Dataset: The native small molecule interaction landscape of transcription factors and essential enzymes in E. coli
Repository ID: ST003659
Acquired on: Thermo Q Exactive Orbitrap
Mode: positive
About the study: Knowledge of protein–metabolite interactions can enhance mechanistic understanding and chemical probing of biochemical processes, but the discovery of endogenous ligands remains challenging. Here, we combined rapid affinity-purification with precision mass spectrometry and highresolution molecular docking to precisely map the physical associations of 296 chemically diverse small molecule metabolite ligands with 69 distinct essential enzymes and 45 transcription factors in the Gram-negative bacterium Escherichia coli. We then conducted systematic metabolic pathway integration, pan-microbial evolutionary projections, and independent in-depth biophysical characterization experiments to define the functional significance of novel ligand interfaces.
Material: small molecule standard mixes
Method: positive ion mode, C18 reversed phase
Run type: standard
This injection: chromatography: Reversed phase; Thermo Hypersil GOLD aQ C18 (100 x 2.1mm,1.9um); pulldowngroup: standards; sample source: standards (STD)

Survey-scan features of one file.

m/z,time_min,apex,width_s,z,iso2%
205.846,4.61,1.2e6,5,-,-
661.150,4.61,6.2e5,4,1,-
422.045,4.61,5.4e5,5,1,-
371.013,4.61,5.0e5,4,-,-
365.069,4.61,4.9e5,5,1,-
379.046,4.61,4.2e5,5,1,-
510.357,4.63,9.0e5,6,1,-
230.248,4.64,4.1e7,7,1,1
249.185,4.64,8.0e5,6,1,-
212.237,4.64,7.4e5,7,1,-
355.263,4.66,8.4e5,5,1,-
258.279,4.69,5.8e5,8,1,-
299.237,4.74,5.4e6,5,1,2
317.247,4.74,1.7e6,5,1,-
339.229,4.74,1.0e6,5,1,3
288.289,4.74,6.6e5,8,1,-
417.172,4.74,5.5e5,5,1,-
435.183,4.74,4.6e5,5,1,-
255.210,4.74,4.0e5,5,1,-
281.226,4.76,2.0e6,5,1,-
352.042,4.77,9.5e5,57,-,-
301.141,4.84,3.7e6,6,1,2
379.084,4.84,1.0e6,5,1,8
279.159,4.86,2.2e6,7,1,-
205.086,4.86,1.5e6,5,1,-
359.279,4.86,8.4e5,4,1,-
341.269,4.86,7.8e5,5,1,-
323.258,4.86,5.7e5,5,1,-
381.261,4.86,5.6e5,5,1,-
440.155,4.88,7.9e5,10,1,62
372.233,5.00,5.4e5,13,1,5
191.143,5.00,3.8e5,5,1,-
309.204,5.15,1.5e6,7,1,-
199.170,5.15,5.5e5,7,1,-
302.306,5.30,9.1e5,11,1,-
318.301,5.30,4.0e5,9,1,-
228.233,5.33,6.6e5,10,1,-
592.542,5.40,6.3e5,5,1,9
223.064,5.46,6.5e5,7,-,-
237.080,5.46,4.4e5,8,-,-
407.280,5.50,1.0e6,5,1,-
429.262,5.50,9.5e5,15,1,4
427.246,5.50,9.4e5,5,1,-
427.246,5.62,8.0e5,5,1,-
468.390,5.62,6.5e5,11,1,-
512.417,5.62,6.0e5,10,1,-
339.272,5.62,4.9e5,98,1,-
556.443,5.62,4.3e5,12,1,-
389.269,5.68,9.5e5,12,1,-
475.298,5.73,4.9e5,13,1,-
637.306,5.80,4.0e6,4,1,7
654.333,5.80,8.9e5,4,1,7
659.288,5.80,7.1e5,4,1,-
321.261,5.80,5.2e5,65,1,-
482.406,5.89,1.2e6,11,1,5
526.432,5.89,1.0e6,9,1,5
438.379,5.89,8.0e5,11,1,5
570.458,5.89,6.8e5,9,1,7
443.335,5.89,4.6e5,11,1,-
614.484,5.89,4.5e5,11,1,-
299.062,5.98,1.0e6,6,-,-
297.083,5.98,9.2e5,5,-,-
256.264,6.00,3.5e6,6,1,-
341.288,6.12,1.0e6,103,1,-
496.421,6.12,7.8e5,10,1,6
452.395,6.12,6.1e5,10,1,-
540.447,6.12,5.8e5,10,1,-
353.266,6.14,1.9e7,5,1,3
313.274,6.14,1.6e7,6,1,2
331.284,6.14,6.3e6,6,1,2
431.209,6.14,2.3e6,6,1,14
239.237,6.14,1.3e6,6,1,-
323.277,6.14,9.5e5,91,1,-
379.263,6.14,6.1e5,7,1,-
271.263,6.14,4.4e5,7,1,-
257.247,6.14,4.3e5,6,1,-
348.311,6.14,3.9e5,5,1,-
584.473,6.14,3.8e5,10,1,-
282.279,6.17,2.1e6,10,1,-
518.369,6.22,1.5e6,5,1,5
523.325,6.22,6.3e5,5,1,-
355.303,6.37,5.5e5,82,1,-
226.952,6.37,3.9e5,12,-,-
371.102,6.40,1.2e6,5,1,17
338.342,6.40,9.5e5,7,1,-
355.070,6.40,7.4e5,5,1,17
381.318,6.47,3.8e5,47,-,-
311.167,6.49,2.4e6,6,1,15
329.177,6.49,2.3e6,7,1,-
343.193,6.49,1.5e6,7,1,5
271.263,6.49,6.6e5,6,1,-
567.407,6.49,3.9e5,5,1,-
284.295,6.51,3.8e6,6,1,2
365.285,6.52,9.4e5,64,1,-
557.209,6.56,7.1e5,6,1,-
310.310,6.59,6.3e5,9,-,-
325.292,6.61,1.1e7,62,1,3
267.268,6.61,1.5e6,7,1,-
379.300,6.61,7.0e5,46,1,-
285.279,6.61,6.5e5,6,1,-
